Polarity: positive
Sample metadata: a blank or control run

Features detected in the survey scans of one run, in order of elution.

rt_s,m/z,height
1386,431.3836,4.5e4
1386,142.1226,4.2e4
1386,244.1905,4.1e4
1386,180.1017,4.0e4
1386,220.1693,2.7e4
1386,170.1538,2.4e4
1386,684.2015,2.4e4
1386,182.1650,2.3e4
1386,107.0706,2.0e4
1386,198.0620,1.9e4
1386,272.2213,1.8e4
1386,214.1223,1.7e4
1386,139.0613,1.6e4
1386,163.0864,1.6e4
1386,111.0443,1.5e4
1388,146.1538,8.3e4
1388,139.1229,6.8e4
1388,259.1046,5.3e4
1388,284.2942,3.8e4
1388,209.1535,3.1e4
1388,241.0940,2.5e4
1388,196.0167,2.2e4
1388,70.0658,2.2e4
1388,310.3096,1.9e4
1388,208.1542,1.9e4
1388,221.0740,1.7e4
1388,133.1335,1.5e4
1390,89.0795,6.5e4
1390,128.1434,4.5e4
1390,163.1228,3.5e4
1390,266.2322,2.5e4
1390,336.0946,2.1e4
1390,241.1543,1.4e4
1392,181.1697,3.7e4
1392,383.3987,3.6e4
1392,140.0816,2.2e4
1392,158.0963,2.1e4
1392,203.0673,2.0e4
1392,149.0840,2.0e4
1392,355.3675,2.0e4
1392,256.1540,1.7e4
1392,140.0106,1.7e4
1392,147.0551,1.4e4
1394,127.0614,7.8e4
1394,136.0756,7.4e4
1394,164.9705,3.4e4
1394,126.1026,1.7e4
1394,179.0636,1.7e4
1394,204.0514,1.4e4
1396,274.2734,7.0e4
1396,368.0627,5.9e4
1396,292.0138,4.2e4
1396,182.0964,3.3e4
1396,218.2110,2.9e4
1396,265.0030,2.7e4
1396,246.2423,2.7e4
1396,133.0760,1.9e4
1396,611.1838,1.7e4
1398,296.0451,6.2e4
1398,268.0139,3.3e4
1398,184.1695,1.9e4
1398,135.0803,1.4e4
1398,126.0775,1.2e4
1398,124.0394,1.0e4
1400,337.0784,3.6e4
1400,367.0891,1.1e4
1402,249.2056,5.2e4
1402,145.0759,1.6e4
1402,286.2373,1.5e4
1402,155.0468,1.4e4
1402,210.1487,1.4e4
1404,95.0859,1.4e4
1404,98.9845,1.3e4
1406,168.1018,1.5e4
1406,219.0891,1.3e4
1406,365.2064,1.1e4
1408,241.0941,1.2e4
1410,200.0124,2.8e4
1410,166.9659,1.5e4
1410,169.0759,1.3e4
1412,174.1487,1.8e4
1412,153.9701,1.6e4
1414,313.0785,4.4e4
1414,163.0752,1.0e4
1416,160.9834,1.3e4
1416,272.2216,1.2e4
1416,111.0443,9.8e3
1418,158.9859,5.9e4
1418,212.0237,4.2e4
1418,140.0817,3.0e4
1418,127.0751,1.3e4
1418,85.0401,1.0e4
1418,304.1749,1.0e4
1418,260.1852,9.4e3
1420,198.0170,7.4e4
1420,169.0017,6.9e4
1420,664.4553,4.7e4
1420,403.1003,3.5e4
1420,151.0324,2.2e4
1420,721.5054,1.5e4
1420,182.9791,1.2e4
1421,123.0807,5.9e4
1421,288.1801,2.1e4
1421,206.0077,1.7e4
1421,186.0283,1.3e4
1421,186.1851,9.7e3
1421,368.0623,9.1e3
1423,193.1434,3.8e4
1423,204.0516,1.2e4
1425,171.1206,1.5e4
1425,685.2020,1.5e4
1425,198.9943,1.3e4
1425,115.1232,1.1e4
1427,198.1487,6.8e4
1427,164.9812,5.5e4
1427,151.9747,3.7e4
1427,198.0080,2.6e4
1427,750.5209,1.5e4
1427,109.0651,8.9e3
1429,183.0174,6.7e4
1429,180.9815,6.7e4
1429,183.9925,4.8e4
1429,224.1853,3.0e4
1429,204.0108,2.8e4
1429,208.0066,1.6e4
1429,229.1180,1.3e4
1431,196.0126,5.6e4
1431,213.0109,4.8e4
1431,649.4643,3.5e4
1431,210.1697,2.3e4
1433,127.0615,9.4e4
1433,170.9971,2.4e4
1433,279.0732,1.9e4
1433,235.1802,1.3e4
1433,195.0877,1.3e4
1433,219.0890,1.2e4
1433,210.1486,1.1e4
1433,286.2372,1.0e4
1435,207.1589,5.6e4
1435,251.1849,3.1e4
1435,341.0738,2.5e4
1435,258.1696,2.5e4
1435,127.0503,1.5e4
1435,215.1025,9.5e3
1437,141.9832,8.8e4
1437,183.0098,7.7e4
1437,194.0051,5.4e4
1437,166.9800,3.9e4
1437,324.0470,2.3e4
1437,143.9808,1.6e4
1437,182.0177,1.6e4
1437,193.9987,1.2e4
1439,217.0067,1.7e4
1439,182.0220,1.4e4
1441,196.9947,4.4e4
1441,83.0639,2.4e4
1441,197.1171,1.4e4
1441,109.0651,1.2e4
1441,151.9702,1.1e4
1445,155.1541,1.9e4
1445,226.1434,1.5e4
1445,122.0602,1.2e4
1445,332.2062,1.1e4
1447,168.0064,1.0e4
1449,212.1278,1.3e4
1449,183.1937,1.3e4
1449,335.9754,1.2e4
1449,127.0751,1.1e4
1449,336.1797,9.9e3
1449,114.0551,9.9e3
1449,240.1802,9.5e3
1451,185.0128,3.2e4
1451,126.0743,1.2e4
1453,167.1007,2.2e4
1453,226.0833,1.1e4
1453,182.9792,1.1e4
1455,171.9845,1.9e4
1455,111.0443,1.2e4
1455,153.0769,1.1e4
1456,182.1386,1.6e4
1456,198.9943,1.4e4
1456,213.1120,1.4e4
1456,167.0926,1.4e4
1456,115.1232,1.3e4
1458,173.1001,2.6e4
1458,215.0079,2.3e4
1458,119.0605,1.3e4
1458,162.1025,8.7e3
1461,79.0218,7.0e4
1461,200.1279,4.6e4
1461,154.0973,1.6e4
1461,198.1123,1.4e4
1461,196.1079,1.4e4
1461,178.0861,1.3e4
1461,267.1586,1.3e4
1461,162.0913,1.0e4
1461,165.9821,1.0e4
1463,197.1647,1.3e4
1463,287.0993,1.2e4
1463,206.1396,8.9e3
